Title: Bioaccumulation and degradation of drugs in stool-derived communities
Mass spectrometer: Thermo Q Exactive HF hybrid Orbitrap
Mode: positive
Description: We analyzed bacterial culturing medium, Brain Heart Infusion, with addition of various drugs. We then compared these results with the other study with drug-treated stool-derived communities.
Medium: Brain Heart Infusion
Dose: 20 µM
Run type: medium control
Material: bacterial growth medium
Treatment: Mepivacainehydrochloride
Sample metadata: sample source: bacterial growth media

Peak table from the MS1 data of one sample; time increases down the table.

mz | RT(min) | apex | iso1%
287.208 | 1.00 | 1.9e6 | -
62.046 | 1.00 | 1.7e6 | -
231.990 | 1.00 | 1.4e6 | -
371.054 | 1.00 | 9.5e5 | -
186.095 | 1.00 | 9.2e5 | -
233.059 | 1.00 | 7.2e5 | -
273.017 | 1.00 | 6.6e5 | -
133.032 | 1.00 | 6.3e5 | -
470.170 | 1.00 | 5.9e5 | -
60.538 | 1.00 | 5.9e5 | -
411.276 | 1.00 | 5.4e5 | -
265.117 | 1.00 | 5.3e5 | -
107.061 | 1.00 | 4.7e5 | -
314.091 | 1.00 | 3.7e5 | -
114.066 | 1.00 | 3.7e5 | -
96.081 | 1.00 | 3.5e5 | -
169.079 | 1.01 | 2.1e6 | -
386.065 | 1.01 | 1.0e6 | -
224.118 | 1.01 | 8.9e5 | -
291.993 | 1.01 | 7.1e5 | -
473.261 | 1.01 | 6.1e5 | -
144.138 | 1.01 | 4.3e5 | -
298.116 | 1.02 | 1.4e6 | -
265.191 | 1.02 | 1.1e6 | -
413.112 | 1.02 | 6.8e5 | -
246.173 | 1.02 | 6.7e5 | -
164.074 | 1.02 | 6.4e5 | -
174.076 | 1.02 | 5.7e5 | -
119.090 | 1.02 | 5.0e5 | -
374.229 | 1.02 | 4.7e5 | -
89.116 | 1.02 | 4.6e5 | -
299.161 | 1.02 | 3.6e5 | -
398.065 | 1.02 | 1.7e6 | -
259.108 | 1.02 | 1.2e6 | -
455.123 | 1.02 | 4.9e5 | -
173.092 | 1.02 | 4.0e5 | -
257.150 | 1.03 | 1.9e6 | -
352.184 | 1.03 | 1.7e6 | -
133.105 | 1.03 | 1.6e6 | -
165.102 | 1.03 | 7.2e5 | -
449.217 | 1.03 | 6.5e5 | -
433.242 | 1.04 | 2.2e6 | -
228.123 | 1.04 | 6.5e5 | -
240.135 | 1.04 | 6.3e5 | -
362.192 | 1.04 | 4.1e5 | -
291.134 | 1.04 | 3.6e5 | -
150.077 | 1.04 | 4.1e6 | -
277.118 | 1.04 | 1.7e6 | -
217.118 | 1.04 | 6.6e5 | -
241.118 | 1.04 | 5.4e5 | -
257.007 | 1.04 | 5.4e5 | -
228.196 | 1.04 | 4.2e5 | -
375.260 | 1.04 | 4.2e5 | -
429.260 | 1.04 | 4.0e5 | -
263.106 | 1.04 | 3.9e5 | -
197.092 | 1.05 | 2.8e6 | -
184.097 | 1.05 | 1.0e6 | -
465.107 | 1.05 | 9.4e5 | -
456.318 | 1.05 | 8.9e5 | -
345.166 | 1.05 | 8.5e5 | -
251.185 | 1.05 | 3.6e5 | -
245.149 | 1.06 | 2.4e6 | -
146.118 | 1.06 | 2.3e6 | -
140.071 | 1.06 | 2.1e6 | -
139.050 | 1.06 | 1.4e6 | -
212.128 | 1.06 | 6.7e5 | -
154.050 | 1.06 | 6.1e5 | -
494.134 | 1.06 | 5.5e5 | -
141.085 | 1.06 | 5.4e5 | -
281.108 | 1.06 | 4.7e5 | -
296.159 | 1.06 | 4.3e5 | -
164.126 | 1.06 | 4.1e5 | -
289.155 | 1.06 | 3.9e5 | -
236.101 | 1.06 | 1.1e6 | -
274.176 | 1.06 | 9.6e5 | -
289.176 | 1.06 | 9.3e5 | -
128.107 | 1.06 | 8.4e5 | -
223.107 | 1.06 | 5.7e5 | -
472.313 | 1.06 | 5.0e5 | -
183.077 | 1.06 | 3.6e5 | -
222.080 | 1.07 | 7.2e5 | -
268.073 | 1.07 | 6.6e5 | -
196.153 | 1.07 | 6.4e5 | -
312.192 | 1.07 | 5.4e5 | -
197.038 | 1.07 | 4.8e5 | -
368.158 | 1.07 | 4.7e5 | -
218.154 | 1.07 | 4.0e5 | -
142.086 | 1.07 | 3.9e5 | -
453.198 | 1.08 | 4.2e6 | 21
163.123 | 1.08 | 3.5e6 | -
449.237 | 1.08 | 2.1e6 | -
440.214 | 1.08 | 1.6e6 | 26
216.086 | 1.08 | 1.2e6 | -
188.092 | 1.08 | 7.2e5 | -
195.113 | 1.08 | 6.3e5 | -
465.211 | 1.08 | 5.1e5 | -
281.022 | 1.08 | 4.7e5 | -
199.127 | 1.08 | 4.7e5 | -
139.087 | 1.08 | 4.0e5 | -
196.097 | 1.08 | 3.7e5 | -
252.134 | 1.08 | 3.6e5 | -
246.091 | 1.08 | 4.7e6 | -
247.204 | 1.08 | 2.8e6 | -
186.124 | 1.08 | 2.3e6 | -
249.085 | 1.08 | 2.1e6 | -
118.065 | 1.08 | 1.9e6 | -
507.118 | 1.08 | 1.6e6 | -
363.075 | 1.08 | 1.1e6 | -
229.064 | 1.08 | 7.8e5 | -
230.137 | 1.08 | 6.4e5 | -
338.342 | 1.08 | 6.1e5 | -
228.087 | 1.08 | 5.8e5 | -
217.134 | 1.08 | 4.7e5 | -
185.071 | 1.08 | 4.4e5 | -
299.175 | 1.08 | 3.6e5 | -
541.105 | 1.09 | 1.2e6 | -
460.181 | 1.09 | 9.0e5 | -
138.091 | 1.10 | 9.2e5 | -
261.091 | 1.10 | 3.3e6 | -
229.134 | 1.10 | 3.3e6 | -
247.153 | 1.10 | 1.7e6 | -
247.148 | 1.10 | 1.0e6 | -
210.095 | 1.10 | 9.0e5 | -
158.129 | 1.10 | 8.4e5 | -
247.217 | 1.10 | 8.1e5 | -
250.191 | 1.10 | 7.6e5 | -
232.083 | 1.10 | 7.2e5 | -
248.253 | 1.10 | 4.7e5 | -
269.092 | 1.10 | 3.9e5 | -
371.230 | 1.10 | 3.6e5 | -
198.124 | 1.11 | 3.6e6 | -
438.199 | 1.11 | 2.6e6 | -
253.118 | 1.11 | 1.0e6 | -
648.328 | 1.11 | 6.2e5 | -
110.060 | 1.11 | 4.2e5 | -
248.094 | 1.11 | 3.4e5 | -
229.118 | 1.12 | 4.7e6 | 12
234.085 | 1.12 | 4.0e6 | -
492.118 | 1.12 | 1.1e6 | -
509.134 | 1.12 | 7.8e5 | -
356.037 | 1.12 | 7.1e5 | -
526.105 | 1.12 | 7.1e5 | -
214.108 | 1.12 | 6.9e5 | -
224.012 | 1.12 | 5.3e5 | -
305.233 | 1.12 | 4.1e5 | -
281.107 | 1.12 | 3.6e5 | -
207.149 | 1.12 | 3.4e5 | -
84.045 | 1.12 | 8.5e5 | -
105.066 | 1.12 | 7.4e5 | -
190.098 | 1.12 | 5.7e5 | -
338.169 | 1.12 | 5.1e5 | -
264.075 | 1.12 | 4.8e5 | -
250.059 | 1.12 | 4.6e5 | -
243.080 | 1.12 | 3.7e5 | -
285.181 | 1.12 | 3.7e5 | -
260.106 | 1.13 | 1.4e6 | -
198.087 | 1.13 | 5.1e5 | -
279.084 | 1.13 | 4.4e5 | -
227.085 | 1.13 | 3.8e5 | -
324.064 | 1.14 | 1.1e6 | -
116.107 | 1.14 | 9.1e5 | -
213.100 | 1.14 | 7.1e5 | -
136.043 | 1.14 | 5.5e5 | -
376.189 | 1.14 | 3.6e5 | -
158.081 | 1.14 | 4.1e6 | 9
153.066 | 1.14 | 2.6e6 | -
152.071 | 1.14 | 1.5e6 | -
176.092 | 1.14 | 1.3e6 | -
193.058 | 1.14 | 1.3e6 | -
181.079 | 1.14 | 8.5e5 | -
251.176 | 1.14 | 6.5e5 | -
404.154 | 1.14 | 4.4e5 | -
173.107 | 1.14 | 4.3e5 | -
72.045 | 1.14 | 4.3e5 | -
199.189 | 1.15 | 1.1e6 | -
289.155 | 1.15 | 3.9e5 | -
139.963 | 1.16 | 4.5e5 | -
248.101 | 1.16 | 1.9e6 | -
129.066 | 1.16 | 1.0e6 | -
185.111 | 1.16 | 9.9e5 | -
477.118 | 1.16 | 7.1e5 | 39
423.199 | 1.16 | 6.5e5 | -
487.230 | 1.16 | 4.3e5 | -
74.097 | 1.17 | 4.6e6 | -
267.078 | 1.17 | 3.8e6 | 14
166.098 | 1.17 | 3.1e6 | -
215.118 | 1.17 | 2.1e6 | -
100.040 | 1.17 | 1.4e6 | -
312.028 | 1.17 | 1.1e6 | -
307.049 | 1.17 | 1.1e6 | -
283.051 | 1.17 | 9.6e5 | -
271.176 | 1.17 | 8.9e5 | -
213.087 | 1.17 | 7.7e5 | -
303.149 | 1.17 | 6.1e5 | -
365.091 | 1.17 | 3.6e5 | -
355.186 | 1.17 | 3.5e5 | -
371.229 | 1.17 | 3.4e5 | -
258.134 | 1.18 | 7.0e5 | -
509.212 | 1.18 | 4.6e5 | -
353.055 | 1.18 | 3.6e5 | -
